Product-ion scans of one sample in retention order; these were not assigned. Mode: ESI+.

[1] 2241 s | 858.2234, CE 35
310.2887 | 9.7; 326.1704 | 6.5; 366.1620 | 2.3; 401.0776 | 4.0; 426.1055 | 25.5;
432.0185 | 3.4; 441.3751 | 9.7; 455.0203 | 14.0; 455.9428 | 100.0; 479.9337 | 2.8;
494.5203 | 3.6; 548.3214 | 8.7; 551.6115 | 4.9; 570.2890 | 6.1; 588.1923 | 12.7;
613.6640 | 7.9; 620.0125 | 12.8; 652.2346 | 3.7; 655.6582 | 29.6; 664.0978 | 10.3;
671.5073 | 2.9; 680.2657 | 10.3; 681.6789 | 19.2; 690.6536 | 4.8; 698.3912 | 10.5;
701.4506 | 10.4; 702.8680 | 16.2; 724.9799 | 7.0; 726.0353 | 7.4; 767.7416 | 3.6;
768.6535 | 2.3; 811.3265 | 3.0; 814.7571 | 7.2; 825.3854 | 11.1; 830.9459 | 11.3;
839.6402 | 23.9

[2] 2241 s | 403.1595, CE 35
121.0214 | 35.0; 139.0027 | 3.9; 163.0212 | 8.0; 164.9577 | 4.6; 181.2227 | 4.8;
183.2030 | 5.7; 185.1810 | 4.3; 189.1843 | 2.6; 205.1285 | 20.8; 223.0271 | 100.0;
240.9991 | 80.2; 265.1856 | 4.0; 315.1227 | 5.1; 328.2245 | 3.4; 328.9177 | 5.8;
331.1454 | 2.8; 340.3512 | 6.5; 341.2505 | 2.9; 342.9815 | 3.1; 347.4079 | 3.3;
349.3202 | 6.1; 357.2610 | 8.6; 359.1807 | 12.2; 366.2653 | 3.1; 367.2771 | 10.9;
370.1254 | 4.4; 373.0170 | 2.9; 375.1506 | 3.4; 380.2762 | 3.8; 381.1036 | 4.2;
383.3394 | 3.1; 384.4705 | 29.0; 385.2114 | 88.2; 386.3061 | 3.7; 393.1803 | 3.6;
393.9755 | 4.8

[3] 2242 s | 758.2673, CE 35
287.1909 | 100.0; 288.2039 | 68.7; 289.0538 | 42.2; 292.1795 | 11.5; 301.0593 | 25.1;
317.1873 | 7.1; 346.2942 | 9.1; 355.7891 | 12.4; 387.2500 | 8.8; 401.0601 | 18.9;
416.3386 | 6.5; 432.1893 | 12.6; 433.3922 | 9.2; 435.0521 | 6.0; 479.4699 | 10.7;
491.5612 | 9.7; 511.3112 | 22.5; 544.7012 | 10.9; 550.1031 | 16.8; 556.4076 | 22.5;
558.4321 | 11.3; 570.4444 | 31.1; 597.2176 | 37.6; 618.5412 | 20.5; 628.4313 | 26.5;
679.2280 | 14.6; 698.9965 | 28.7; 699.7256 | 42.3; 705.4957 | 14.8; 706.4987 | 16.4;
715.1345 | 56.3; 723.4393 | 30.9; 741.0453 | 77.3; 742.5398 | 6.4; 743.9224 | 26.6;
746.9128 | 32.0

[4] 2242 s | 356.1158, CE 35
162.9878 | 5.5; 164.0833 | 4.2; 203.0613 | 10.9; 267.9695 | 2.2; 320.0828 | 22.8;
320.9235 | 2.3; 327.3390 | 6.2; 328.2919 | 2.2; 337.3320 | 13.4; 338.1423 | 100.0

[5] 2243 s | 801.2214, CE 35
271.0804 | 100.0

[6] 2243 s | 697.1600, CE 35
287.1255 | 100.0; 288.2022 | 4.4; 329.0784 | 6.0; 449.1003 | 62.1; 450.1816 | 2.8;
517.1621 | 6.3; 535.0995 | 21.7

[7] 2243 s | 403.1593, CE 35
120.9797 | 33.4; 139.0566 | 7.9; 164.9423 | 5.4; 180.0680 | 3.3; 195.0833 | 5.9;
198.7816 | 8.9; 205.0914 | 18.0; 215.1879 | 8.3; 223.0461 | 100.0; 241.2321 | 66.9;
265.2469 | 6.5; 283.1953 | 4.1; 283.9740 | 3.9; 302.9647 | 5.4; 312.9409 | 3.3;
325.1115 | 3.8; 327.0500 | 5.5; 328.8375 | 6.3; 336.7119 | 13.8; 341.1984 | 4.9;
342.3738 | 8.7; 343.2728 | 5.7; 347.1054 | 6.0; 349.0173 | 4.7; 355.0400 | 8.4;
357.3977 | 13.1; 359.2105 | 4.9; 362.0381 | 7.2; 367.0667 | 8.2; 374.3182 | 3.2;
384.2383 | 25.7; 385.3260 | 96.3; 387.3051 | 3.5; 390.9897 | 7.0; 392.9507 | 6.6;
394.4179 | 19.0

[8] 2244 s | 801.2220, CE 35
271.0543 | 100.0

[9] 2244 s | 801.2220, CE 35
271.0961 | 100.0; 272.0715 | 12.8

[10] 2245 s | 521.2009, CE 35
161.0985 | 27.1; 167.0147 | 6.5; 182.9637 | 12.9; 255.1033 | 6.5; 297.2763 | 7.4;
309.2213 | 8.5; 310.0585 | 9.0; 311.2834 | 26.6; 313.0592 | 7.5; 317.2379 | 10.3;
320.2293 | 13.6; 323.1644 | 46.2; 341.1296 | 27.7; 345.2794 | 98.2; 350.0914 | 13.4;
358.0631 | 9.6; 359.0769 | 43.2; 388.3181 | 15.2; 389.2657 | 8.4; 405.7132 | 7.7;
412.9996 | 16.9; 457.0915 | 10.9; 461.2662 | 10.4; 464.5126 | 18.4; 475.1861 | 15.1;
477.3765 | 9.8; 484.3510 | 11.2; 485.2178 | 10.8; 494.1002 | 12.3; 496.8981 | 8.8;
499.1336 | 25.8; 502.6934 | 100.0; 503.3227 | 80.4; 504.4205 | 13.3; 505.4918 | 12.4;
511.8784 | 27.0

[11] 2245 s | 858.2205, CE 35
318.1936 | 27.2; 326.2227 | 8.9; 328.9922 | 13.9; 365.8918 | 14.3; 384.7944 | 10.6;
426.0728 | 44.0; 437.5171 | 12.1; 446.4417 | 29.6; 447.1953 | 6.7; 455.0090 | 28.8;
456.1866 | 100.0; 456.8656 | 23.1; 459.3804 | 6.6; 496.2139 | 15.5; 536.7432 | 10.2;
552.2103 | 11.1; 588.1204 | 17.6; 609.3520 | 20.5; 610.4214 | 12.4; 632.4127 | 18.9;
656.8135 | 13.6; 678.4122 | 13.5; 687.1848 | 19.8; 691.7427 | 12.0; 736.9156 | 9.5;
740.9241 | 9.2; 742.6109 | 16.3; 776.0349 | 35.7; 795.7391 | 14.7; 798.4510 | 17.2;
805.5194 | 21.3; 807.1746 | 12.3; 813.5342 | 74.4; 821.0478 | 18.3; 839.0425 | 14.7;
839.7357 | 31.8

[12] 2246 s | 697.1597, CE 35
287.0889 | 100.0; 288.1299 | 92.7; 289.1970 | 10.1; 329.1194 | 6.8; 330.1253 | 8.1;
449.1359 | 34.2; 450.1130 | 78.7; 451.1633 | 11.8; 500.1436 | 2.2; 517.2003 | 2.8;
518.1769 | 10.1; 535.0536 | 10.8; 536.1279 | 32.7; 537.1635 | 4.6; 680.2358 | 3.1

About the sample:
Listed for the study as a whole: Petroselinum crispum, blank sample
MS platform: LTQ-FT (Thermo Fisher Scientific)
Sample: treatment: cultivation shelf grown; cultivar: Paramount; tissue: shoot; organism: Petroselinum crispum
Project: LC-MS analysis of parsley
